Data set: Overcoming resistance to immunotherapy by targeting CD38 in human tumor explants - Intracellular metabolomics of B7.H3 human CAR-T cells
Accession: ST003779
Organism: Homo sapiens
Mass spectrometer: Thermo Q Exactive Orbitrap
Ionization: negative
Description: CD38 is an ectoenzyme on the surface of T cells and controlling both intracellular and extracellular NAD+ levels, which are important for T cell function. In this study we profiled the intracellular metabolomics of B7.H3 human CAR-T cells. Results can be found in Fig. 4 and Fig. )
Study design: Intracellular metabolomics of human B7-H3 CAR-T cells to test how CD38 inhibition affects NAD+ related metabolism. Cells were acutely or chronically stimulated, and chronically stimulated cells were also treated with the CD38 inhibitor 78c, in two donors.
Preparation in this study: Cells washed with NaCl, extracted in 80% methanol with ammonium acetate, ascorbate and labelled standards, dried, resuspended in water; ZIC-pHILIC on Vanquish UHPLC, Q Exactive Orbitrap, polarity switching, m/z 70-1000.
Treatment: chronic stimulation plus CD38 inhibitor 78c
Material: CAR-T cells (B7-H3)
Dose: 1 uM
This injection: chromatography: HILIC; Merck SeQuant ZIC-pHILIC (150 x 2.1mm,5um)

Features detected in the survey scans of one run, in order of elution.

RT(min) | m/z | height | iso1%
1.95 | 184.062 | 1.1e6 | -
1.95 | 91.030 | 1.0e6 | -
1.95 | 95.025 | 1.0e6 | -
1.95 | 105.045 | 1.0e6 | -
1.95 | 144.056 | 9.9e5 | -
1.95 | 193.073 | 9.8e5 | -
1.95 | 146.036 | 9.6e5 | -
1.95 | 113.035 | 9.2e5 | -
1.95 | 135.056 | 9.1e5 | -
1.95 | 218.068 | 9.0e5 | -
1.95 | 232.083 | 9.0e5 | -
1.95 | 139.051 | 8.9e5 | -
1.95 | 133.040 | 8.8e5 | -
1.95 | 174.067 | 8.8e5 | -
1.95 | 204.089 | 8.8e5 | -
1.95 | 108.056 | 8.7e5 | -
1.95 | 150.030 | 8.7e5 | -
1.95 | 92.025 | 8.3e5 | -
1.95 | 230.104 | 8.3e5 | -
1.95 | 255.099 | 8.3e5 | -
1.95 | 134.072 | 7.9e5 | -
1.95 | 243.099 | 7.8e5 | -
1.95 | 191.093 | 7.7e5 | -
1.95 | 138.031 | 7.6e5 | -
1.95 | 212.094 | 7.6e5 | -
1.95 | 200.057 | 7.5e5 | -
1.95 | 97.040 | 7.5e5 | -
1.95 | 217.073 | 7.4e5 | -
1.95 | 203.093 | 7.4e5 | -
1.95 | 203.057 | 7.3e5 | -
1.95 | 151.051 | 7.3e5 | -
1.95 | 241.084 | 7.3e5 | -
1.95 | 185.083 | 7.1e5 | -
1.95 | 174.078 | 7.0e5 | -
1.95 | 210.078 | 7.0e5 | -
1.95 | 123.020 | 6.9e5 | -
1.95 | 127.051 | 6.8e5 | -
1.95 | 219.088 | 6.7e5 | -
1.95 | 148.063 | 6.6e5 | -
1.95 | 176.046 | 6.6e5 | -
1.95 | 180.077 | 6.6e5 | -
1.95 | 164.082 | 6.6e5 | -
1.95 | 158.047 | 6.5e5 | -
1.95 | 81.046 | 6.4e5 | -
1.95 | 199.073 | 6.4e5 | -
1.95 | 244.084 | 6.3e5 | -
1.95 | 199.062 | 6.2e5 | -
1.95 | 246.099 | 6.2e5 | -
1.95 | 183.067 | 6.2e5 | -
1.95 | 162.078 | 6.2e5 | -
1.95 | 196.062 | 6.0e5 | -
1.95 | 230.068 | 5.9e5 | -
1.95 | 98.024 | 5.9e5 | -
1.95 | 116.025 | 5.8e5 | -
1.95 | 161.083 | 5.8e5 | -
1.95 | 226.073 | 5.7e5 | -
1.95 | 176.082 | 5.5e5 | -
1.95 | 299.114 | 5.4e5 | -
1.95 | 177.041 | 5.3e5 | -
1.95 | 209.094 | 5.3e5 | -
1.95 | 211.073 | 5.2e5 | -
1.95 | 162.031 | 5.2e5 | -
1.95 | 135.020 | 5.1e5 | -
1.95 | 240.089 | 5.0e5 | -
1.95 | 158.036 | 5.0e5 | -
1.95 | 213.078 | 5.0e5 | -
1.95 | 112.040 | 4.9e5 | -
1.95 | 223.073 | 4.8e5 | -
1.95 | 239.105 | 4.8e5 | -
1.95 | 120.020 | 4.7e5 | -
1.95 | 215.093 | 4.7e5 | -
1.95 | 242.104 | 4.7e5 | -
1.95 | 159.031 | 4.6e5 | -
1.95 | 172.051 | 4.3e5 | -
1.95 | 117.020 | 4.2e5 | -
1.95 | 90.009 | 4.2e5 | -
1.95 | 173.957 | 4.2e5 | -
1.95 | 99.020 | 4.1e5 | -
1.95 | 156.056 | 4.0e5 | -
1.95 | 185.046 | 3.9e5 | -
1.95 | 114.019 | 3.9e5 | -
1.95 | 169.052 | 3.6e5 | -
1.95 | 155.036 | 3.6e5 | -
1.95 | 224.094 | 3.6e5 | -
1.95 | 194.056 | 3.5e5 | -
1.95 | 251.104 | 3.4e5 | -
1.95 | 143.036 | 3.3e5 | -
1.95 | 208.072 | 3.3e5 | -
1.95 | 167.057 | 3.0e5 | -
1.95 | 110.024 | 3.0e5 | -
1.95 | 93.009 | 2.9e5 | -
1.95 | 229.072 | 2.8e5 | -
1.95 | 256.083 | 2.6e5 | -
1.95 | 300.119 | 2.5e5 | -
1.95 | 201.041 | 2.2e5 | -
1.95 | 385.115 | 2.0e5 | -
1.95 | 253.144 | 2.0e5 | -
1.95 | 197.082 | 1.9e5 | -
1.95 | 144.020 | 1.8e5 | -
1.95 | 433.030 | 1.7e5 | -
1.95 | 199.097 | 1.7e5 | -
1.97 | 149.009 | 1.5e6 | -
1.97 | 166.040 | 1.5e6 | -
1.97 | 329.125 | 5.1e5 | 22
1.97 | 155.107 | 2.3e5 | -
1.97 | 401.110 | 1.7e5 | -
1.97 | 199.134 | 1.7e5 | -
1.97 | 281.059 | 1.7e5 | -
1.99 | 227.038 | 9.0e5 | -
1.99 | 498.288 | 5.3e5 | -
1.99 | 201.113 | 4.6e5 | -
1.99 | 355.073 | 2.7e5 | -
1.99 | 417.073 | 2.5e5 | -
1.99 | 247.145 | 2.2e5 | -
1.99 | 483.168 | 1.7e5 | -
2.01 | 667.190 | 6.4e5 | 32
2.01 | 117.034 | 2.7e5 | -
2.01 | 177.092 | 2.7e5 | -
2.01 | 221.081 | 1.8e5 | -
2.03 | 76.970 | 1.4e6 | -
2.03 | 507.056 | 8.3e5 | 27
2.03 | 249.087 | 6.0e5 | -
2.05 | 403.020 | 3.3e5 | -
2.07 | 341.280 | 1.0e6 | 24
2.07 | 307.112 | 5.8e5 | 26
2.07 | 175.087 | 2.4e5 | -
2.07 | 209.056 | 1.9e5 | -
2.09 | 121.052 | 1.3e6 | -
2.09 | 317.041 | 5.7e5 | 15
2.09 | 202.073 | 4.8e5 | -
2.09 | 141.092 | 4.0e5 | -
2.09 | 102.056 | 2.1e5 | -
2.09 | 185.118 | 2.0e5 | -
2.11 | 219.077 | 8.8e5 | -
2.11 | 265.082 | 3.8e5 | -
2.11 | 448.306 | 3.6e5 | 29
2.13 | 213.022 | 1.1e6 | -
2.13 | 189.066 | 6.7e5 | -
2.13 | 225.007 | 3.4e5 | -
2.13 | 290.078 | 1.9e5 | -
2.13 | 180.030 | 1.7e5 | -
2.15 | 285.062 | 2.6e5 | -
2.15 | 241.072 | 2.0e5 | -
2.15 | 187.097 | 1.8e5 | -
2.15 | 159.084 | 1.8e5 | -
2.17 | 301.120 | 8.2e5 | 16
2.17 | 187.007 | 8.2e5 | 16
2.17 | 171.102 | 8.2e5 | -
2.17 | 301.130 | 7.7e5 | -
2.17 | 403.125 | 5.5e5 | -
2.17 | 228.160 | 3.6e5 | -
2.17 | 197.056 | 3.0e5 | -
2.17 | 170.028 | 2.7e5 | -
2.17 | 111.045 | 2.5e5 | -
2.17 | 215.110 | 2.3e5 | -
2.17 | 247.119 | 2.3e5 | -
2.17 | 453.105 | 2.2e5 | -
2.17 | 234.088 | 2.1e5 | -
2.17 | 292.093 | 1.9e5 | -
2.17 | 327.035 | 1.7e5 | -
2.18 | 421.092 | 1.1e6 | 17
2.18 | 245.104 | 8.4e5 | 10
2.18 | 255.088 | 6.5e5 | -
2.18 | 175.024 | 5.9e5 | -
2.18 | 157.087 | 5.7e5 | -
2.18 | 164.059 | 5.7e5 | -
2.18 | 204.077 | 5.5e5 | -
2.18 | 246.088 | 5.2e5 | -
2.18 | 277.082 | 4.5e5 | -
2.18 | 320.088 | 4.3e5 | -
2.18 | 258.088 | 4.0e5 | -
2.18 | 258.119 | 3.9e5 | -
2.18 | 127.076 | 3.5e5 | -
2.18 | 331.141 | 3.4e5 | -
2.18 | 257.056 | 2.9e5 | -
2.18 | 261.098 | 2.9e5 | -
2.18 | 215.093 | 2.9e5 | -
2.18 | 137.072 | 2.8e5 | -
2.18 | 179.082 | 2.8e5 | -
2.18 | 221.125 | 2.7e5 | -
2.18 | 248.103 | 2.7e5 | -
2.18 | 209.009 | 2.4e5 | -
2.18 | 276.098 | 2.3e5 | -
2.18 | 361.117 | 2.2e5 | -
2.18 | 183.102 | 2.2e5 | -
2.18 | 217.061 | 2.2e5 | -
2.18 | 143.071 | 2.2e5 | -
2.18 | 132.033 | 2.1e5 | -
2.18 | 275.067 | 2.1e5 | -
2.18 | 221.056 | 2.0e5 | -
2.18 | 247.072 | 1.9e5 | -
2.18 | 159.102 | 1.9e5 | -
2.18 | 231.123 | 1.8e5 | -
2.18 | 218.093 | 1.8e5 | -
2.18 | 347.136 | 1.7e5 | -
2.18 | 285.125 | 1.7e5 | -
2.20 | 477.118 | 1.4e6 | 14
2.20 | 321.072 | 7.8e5 | -
2.20 | 493.112 | 7.3e5 | -
2.20 | 235.035 | 5.8e5 | -
2.20 | 154.022 | 5.5e5 | -
2.20 | 267.062 | 5.4e5 | -
2.20 | 318.073 | 4.8e5 | -
2.20 | 274.082 | 4.5e5 | -
2.20 | 191.046 | 4.4e5 | -
2.20 | 207.077 | 4.3e5 | -
2.20 | 505.120 | 3.9e5 | -
2.20 | 322.056 | 3.6e5 | -
2.20 | 526.164 | 3.5e5 | -
2.20 | 263.066 | 3.2e5 | -
2.20 | 561.147 | 3.0e5 | -
2.20 | 96.960 | 2.4e5 | -
2.20 | 309.101 | 2.2e5 | -
2.20 | 262.083 | 2.2e5 | -
2.20 | 326.987 | 2.0e5 | -
2.20 | 214.108 | 1.7e5 | -
2.22 | 267.098 | 1.1e6 | -
2.22 | 237.087 | 7.4e5 | 15
2.22 | 339.083 | 5.6e5 | -
2.24 | 131.036 | 1.5e6 | -
2.24 | 163.062 | 1.4e6 | -
2.24 | 148.051 | 1.4e6 | -
2.24 | 133.052 | 1.4e6 | -
2.24 | 118.041 | 1.1e6 | -
2.24 | 157.052 | 1.0e6 | -
2.24 | 189.078 | 7.9e5 | -
2.24 | 173.083 | 7.5e5 | -
2.24 | 214.073 | 6.8e5 | -
2.24 | 186.078 | 6.8e5 | -
2.24 | 147.067 | 6.8e5 | -
2.24 | 202.073 | 6.8e5 | -
2.24 | 200.094 | 5.6e5 | -
2.24 | 105.045 | 5.5e5 | -
2.24 | 160.051 | 4.9e5 | -
2.24 | 161.046 | 4.3e5 | -
2.24 | 228.088 | 3.9e5 | -
2.24 | 135.067 | 2.2e5 | -
2.24 | 343.107 | 2.1e5 | -
2.24 | 231.088 | 1.9e5 | -
2.24 | 349.151 | 1.8e5 | -
2.24 | 165.078 | 1.8e5 | -
2.24 | 117.046 | 1.8e5 | -
2.26 | 207.012 | 7.6e5 | -
2.26 | 79.957 | 1.9e5 | -
2.28 | 391.081 | 1.4e6 | 16
2.30 | 135.049 | 2.4e5 | -
2.32 | 268.093 | 2.2e5 | -
2.34 | 182.045 | 4.9e5 | 18
2.34 | 122.024 | 2.4e5 | -
2.34 | 151.046 | 1.9e5 | -
2.34 | 151.045 | 1.7e5 | -
2.36 | 129.055 | 8.3e5 | -
2.36 | 199.024 | 6.0e5 | -
2.36 | 229.022 | 3.7e5 | -
2.36 | 198.040 | 2.5e5 | -
2.36 | 336.976 | 2.5e5 | -
2.38 | 112.985 | 1.4e6 | -
2.38 | 137.060 | 2.1e5 | -
2.40 | 167.046 | 8.7e5 | -
2.40 | 507.099 | 7.6e5 | 21
2.40 | 135.051 | 6.5e5 | -
2.40 | 145.014 | 6.0e5 | -
2.40 | 135.063 | 2.5e5 | -
2.42 | 152.035 | 4.2e5 | -
2.42 | 115.003 | 3.7e5 | -
2.42 | 122.044 | 2.6e5 | -
2.42 | 183.041 | 2.4e5 | -
2.42 | 135.046 | 1.8e5 | -
2.44 | 137.035 | 1.2e6 | -
2.44 | 259.033 | 7.8e5 | -
2.44 | 213.963 | 7.3e5 | -
2.44 | 135.061 | 6.2e5 | -
2.44 | 135.060 | 4.5e5 | -
2.44 | 347.017 | 3.0e5 | -
2.44 | 419.002 | 2.8e5 | -
2.45 | 116.907 | 1.3e6 | -
2.45 | 497.091 | 2.7e5 | -
2.45 | 106.017 | 1.8e5 | -
2.47 | 135.051 | 5.4e5 | -
2.49 | 136.053 | 5.4e5 | -
2.49 | 135.052 | 4.3e5 | -
2.49 | 411.016 | 2.5e5 | -
2.49 | 200.010 | 2.2e5 | -
2.49 | 164.891 | 2.2e5 | -
2.49 | 172.991 | 2.2e5 | -
2.51 | 149.001 | 1.4e6 | -
2.51 | 120.901 | 5.0e5 | -
2.53 | 160.897 | 6.9e5 | -
2.53 | 162.894 | 6.7e5 | -
2.53 | 133.040 | 4.9e5 | -
2.53 | 292.891 | 4.5e5 | -
2.53 | 123.020 | 3.4e5 | -
2.53 | 143.035 | 2.9e5 | -
2.53 | 265.082 | 2.8e5 | -
2.53 | 167.082 | 2.6e5 | -
2.55 | 113.024 | 3.2e5 | -
2.55 | 151.040 | 2.1e5 | -
2.55 | 168.049 | 1.7e5 | -
2.55 | 195.077 | 1.7e5 | -
2.57 | 92.021 | 4.9e5 | -
2.59 | 74.991 | 5.4e5 | -
2.61 | 93.001 | 2.8e5 | -
2.63 | 163.062 | 1.6e6 | -
2.63 | 171.067 | 1.4e6 | -
2.63 | 131.036 | 1.3e6 | -
2.63 | 134.036 | 1.2e6 | -
2.63 | 136.051 | 1.2e6 | -
2.63 | 122.036 | 1.1e6 | -
2.63 | 157.052 | 1.1e6 | -
2.63 | 175.062 | 9.9e5 | -
2.63 | 120.056 | 9.7e5 | -
2.63 | 133.052 | 9.2e5 | -
2.63 | 130.041 | 7.9e5 | -
2.63 | 147.067 | 7.6e5 | -
2.63 | 162.067 | 7.3e5 | -
2.63 | 150.067 | 7.0e5 | -
2.63 | 186.078 | 7.0e5 | -
2.63 | 118.041 | 6.9e5 | -
2.63 | 189.078 | 6.9e5 | -
2.63 | 82.041 | 6.7e5 | -
2.63 | 159.067 | 6.6e5 | -
2.63 | 177.078 | 6.6e5 | -
2.63 | 125.035 | 6.5e5 | -
2.63 | 202.073 | 5.9e5 | -
2.63 | 198.078 | 5.5e5 | -
2.63 | 119.025 | 5.4e5 | -
2.63 | 108.020 | 5.4e5 | -
2.63 | 172.062 | 5.4e5 | -
2.63 | 187.062 | 5.3e5 | -
2.63 | 179.057 | 5.3e5 | -
2.63 | 214.073 | 5.2e5 | -
2.63 | 216.089 | 5.1e5 | -
2.63 | 160.051 | 5.0e5 | -
2.63 | 95.025 | 5.0e5 | -
2.63 | 200.094 | 4.9e5 | -
2.63 | 161.047 | 4.7e5 | -
2.63 | 144.056 | 4.5e5 | -
2.63 | 210.078 | 4.5e5 | -
2.63 | 149.047 | 4.4e5 | -
2.63 | 111.020 | 4.3e5 | -
2.63 | 166.062 | 4.3e5 | -
2.63 | 201.077 | 4.3e5 | -
2.63 | 139.051 | 4.2e5 | -
2.63 | 110.036 | 4.2e5 | -
2.63 | 135.067 | 4.1e5 | -
2.63 | 173.047 | 4.1e5 | -
2.63 | 164.046 | 3.9e5 | -
2.63 | 173.082 | 3.9e5 | -
2.63 | 146.072 | 3.9e5 | -
2.63 | 205.073 | 3.8e5 | -
2.63 | 228.089 | 3.8e5 | -
2.63 | 178.062 | 3.6e5 | -
2.63 | 176.046 | 3.5e5 | -
2.63 | 225.089 | 3.4e5 | -
2.63 | 190.073 | 3.4e5 | -
2.63 | 213.089 | 3.3e5 | -
2.63 | 255.099 | 3.3e5 | -
2.63 | 184.062 | 3.3e5 | -
2.63 | 174.067 | 3.3e5 | -
2.63 | 138.067 | 3.1e5 | -
2.63 | 191.093 | 3.1e5 | -
2.63 | 191.057 | 3.0e5 | -
2.63 | 241.084 | 2.9e5 | -
2.63 | 158.047 | 2.8e5 | -
2.63 | 204.089 | 2.7e5 | -
2.63 | 134.072 | 2.6e5 | -
2.63 | 150.031 | 2.6e5 | -
2.63 | 180.033 | 2.4e5 | -
2.63 | 203.093 | 2.4e5 | -
2.63 | 217.072 | 2.3e5 | -
2.63 | 183.067 | 2.2e5 | -
2.63 | 212.093 | 2.1e5 | -
2.63 | 239.104 | 2.1e5 | -
2.63 | 226.072 | 1.9e5 | -
2.63 | 266.114 | 1.8e5 | -
2.63 | 240.088 | 1.7e5 | -
2.65 | 293.077 | 2.1e5 | -
2.67 | 194.905 | 6.7e5 | -
2.67 | 239.019 | 6.2e5 | -
2.67 | 197.009 | 3.3e5 | -
2.67 | 169.014 | 2.6e5 | -
2.71 | 301.056 | 2.1e5 | -
2.71 | 292.093 | 2.0e5 | -
2.73 | 83.014 | 4.3e5 | -
2.74 | 179.046 | 1.0e6 | 10
2.74 | 204.051 | 8.2e5 | -
2.74 | 192.066 | 5.6e5 | -
2.76 | 183.077 | 8.6e5 | 9
2.76 | 154.998 | 8.3e5 | 7
2.76 | 371.059 | 7.3e5 | 23
2.76 | 169.061 | 1.8e5 | -
2.78 | 139.007 | 1.5e6 | -
2.78 | 323.088 | 2.8e5 | -
2.78 | 233.056 | 1.8e5 | -
2.78 | 269.077 | 1.8e5 | -
2.80 | 259.072 | 3.7e5 | -
2.80 | 295.093 | 3.0e5 | -
2.82 | 163.051 | 1.5e6 | 9
2.82 | 84.009 | 1.0e6 | -
2.84 | 193.061 | 1.3e6 | -
